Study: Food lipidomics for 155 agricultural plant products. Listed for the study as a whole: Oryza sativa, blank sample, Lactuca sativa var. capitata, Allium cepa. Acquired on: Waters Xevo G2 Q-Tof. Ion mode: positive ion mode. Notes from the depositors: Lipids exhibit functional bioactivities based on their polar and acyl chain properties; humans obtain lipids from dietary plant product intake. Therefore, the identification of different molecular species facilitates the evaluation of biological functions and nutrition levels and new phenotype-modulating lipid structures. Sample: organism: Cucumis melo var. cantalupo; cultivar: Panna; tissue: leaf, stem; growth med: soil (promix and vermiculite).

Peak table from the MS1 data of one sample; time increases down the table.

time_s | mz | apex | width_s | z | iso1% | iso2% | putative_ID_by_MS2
14 | 134.081 | 3.4e3 | 2 | - | - | - |
14 | 773.194 | 3.9e3 | 4 | 1 | 37 | 8 |
14 | 350.083 | 2.0e3 | 1 | - | - | - |
14 | 741.203 | 2.9e3 | 6 | - | - | - |
14 | 757.197 | 1.1e4 | 5 | 1 | 38 | 10 |
14 | 595.165 | 5.7e3 | 5 | 1 | 31 | - |
14 | 150.077 | 2.0e3 | 7 | - | - | - |
15 | 611.158 | 4.3e3 | 8 | - | - | - |
15 | 150.076 | 2.3e3 | 4 | - | - | - |
15 | 184.082 | 2.3e3 | 4 | - | - | - |
16 | 138.055 | 4.0e3 | 4 | 1 | 12 | - |
16 | 155.154 | 2.9e3 | 4 | 1 | 12 | - |
16 | 118.087 | 1.9e3 | 3 | - | - | - |
16 | 611.162 | 4.9e3 | 4 | 1 | 25 | - |
16 | 183.186 | 1.9e3 | 5 | - | - | - |
17 | 291.047 | 1.5e4 | 4 | 1 | 9 | 10 |
17 | 259.020 | 4.2e3 | 3 | - | - | - |
17 | 285.107 | 3.0e3 | 4 | - | - | - |
17 | 759.335 | 2.8e3 | 3 | 1 | 42 | 25 |
18 | 275.073 | 5.7e3 | 3 | 1 | 9 | 6 |
18 | 283.096 | 2.7e3 | 3 | - | - | - |
19 | 189.039 | 2.5e3 | 6 | - | - | - |
19 | 227.130 | 2.7e3 | 4 | - | - | - |
20 | 202.123 | 4.9e3 | 5 | - | - | - |
20 | 165.103 | 3.6e3 | 5 | - | - | - |
20 | 225.148 | 1.9e3 | 6 | - | - | - |
20 | 229.144 | 5.7e3 | 5 | - | - | - |
21 | 738.405 | 1.1e4 | 7 | 1 | 49 | 16 | C38H60NO13+
21 | 247.061 | 2.7e3 | 7 | - | - | - |
23 | 217.049 | 1.3e4 | 6 | 1 | 12 | - |
25 | 499.305 | 1.6e4 | 9 | 1 | 35 | - |
25 | 576.353 | 1.3e4 | 11 | 1 | 41 | 9 |
29 | 481.296 | 2.1e3 | 10 | - | - | - |
39 | 269.201 | 9.3e3 | 7 | 1 | 20 | 4 |
43 | 225.196 | 2.5e3 | 8 | - | - | - |
46 | 218.154 | 3.5e3 | 7 | - | - | - |
46 | 202.123 | 2.7e3 | 6 | - | - | - |
48 | 267.185 | 1.9e4 | 6 | - | - | - |
48 | 268.191 | 7.5e3 | 7 | - | - | - |
50 | 227.064 | 2.1e3 | 8 | 1 | 13 | - |
76 | 105.001 | 2.6e3 | 5 | - | - | - |
77 | 161.064 | 2.4e3 | 6 | - | - | - |
78 | 309.119 | 9.1e3 | 6 | 1 | 16 | - |
78 | 316.284 | 6.0e3 | 7 | - | - | - |
79 | 149.024 | 5.5e3 | 6 | - | - | - |
79 | 279.159 | 2.5e3 | 6 | 1 | 19 | - |
80 | 518.324 | 4.6e3 | 12 | - | - | - |
81 | 281.166 | 2.9e3 | 6 | - | - | - |
92 | 409.274 | 3.5e3 | 6 | - | - | - |
92 | 318.300 | 8.1e3 | 5 | 1 | 21 | - |
96 | 1037.072 | 2.1e3 | 4 | 2 | 137 | - |
96 | 1037.324 | 3.3e3 | 4 | 2 | 82 | - |
97 | 520.341 | 4.7e3 | 11 | 1 | 30 | - |
104 | 302.305 | 2.5e3 | 2 | - | - | - |
105 | 409.274 | 2.1e3 | 5 | - | - | - |
105 | 1033.074 | 2.5e3 | 4 | 2 | 111 | - |
106 | 1033.325 | 3.8e3 | 3 | 1 | 13 | - |
106 | 1033.831 | 2.1e3 | 2 | - | - | - |
110 | 545.354 | 4.5e3 | 4 | - | - | - |
110 | 532.357 | 2.6e3 | 4 | 1 | 35 | - |
111 | 504.324 | 1.6e4 | 4 | 1 | 36 | 6 |
111 | 487.297 | 6.4e3 | 4 | 1 | 38 | 6 |
111 | 546.367 | 4.8e3 | 4 | 1 | 31 | 7 |
111 | 518.339 | 2.5e3 | 4 | - | - | - |
111 | 742.472 | 7.3e3 | 5 | 1 | 42 | 14 |
111 | 228.232 | 2.9e3 | 4 | - | - | - |
111 | 743.472 | 2.4e3 | 7 | 1 | 43 | - |
112 | 747.431 | 3.8e3 | 5 | 1 | 30 | - |
114 | 745.415 | 3.2e3 | 7 | 1 | 38 | - |
114 | 763.424 | 2.7e3 | 4 | 1 | 37 | - |
114 | 758.469 | 9.1e3 | 5 | 1 | 46 | 15 |
115 | 740.459 | 8.7e3 | 5 | 1 | 49 | - |
116 | 496.339 | 8.6e3 | 5 | 1 | 30 | - |
117 | 454.293 | 4.3e3 | 4 | 1 | 18 | - |
120 | 1033.325 | 1.7e4 | 3 | 1 | 20 | - |
120 | 1033.074 | 1.3e4 | 3 | 2 | 106 | - |
120 | 1033.826 | 9.4e3 | 4 | - | - | - |
120 | 1032.821 | 5.7e3 | 3 | - | - | - |
120 | 1376.768 | 2.6e3 | 3 | 3 | 174 | - |
120 | 393.278 | 2.5e3 | 5 | 1 | 35 | - |
121 | 353.269 | 2.9e4 | 4 | 1 | 23 | - |
121 | 261.222 | 7.6e3 | 4 | 1 | 20 | - |
121 | 375.253 | 7.0e3 | 5 | 1 | 22 | - |
121 | 370.296 | 6.6e3 | 4 | 1 | 22 | - |
121 | 243.211 | 2.3e3 | 4 | - | - | - |
121 | 335.257 | 2.8e3 | 6 | - | - | - |
121 | 274.159 | 2.2e3 | 3 | - | - | - |
123 | 1022.824 | 2.2e3 | 4 | 2 | 64 | - |
123 | 346.332 | 1.8e3 | 3 | 1 | 30 | - |
124 | 618.426 | 9.1e3 | 5 | - | - | - |
124 | 619.431 | 7.7e3 | 5 | 1 | 36 | - |
125 | 686.446 | 2.2e3 | 4 | 1 | 29 | - |
126 | 646.456 | 2.1e3 | 9 | 1 | 50 | - |
126 | 798.490 | 2.9e3 | 4 | 1 | 48 | - |
127 | 285.222 | 2.3e3 | 5 | 1 | 19 | - |
127 | 1029.321 | 4.5e4 | 4 | 1 | 18 | - |
127 | 1029.071 | 3.5e4 | 4 | 2 | 119 | - |
128 | 1029.823 | 2.8e4 | 4 | 1 | 6 | - |
128 | 1028.820 | 1.7e4 | 4 | - | - | - |
128 | 1371.426 | 5.5e3 | 4 | 3 | 218 | - |
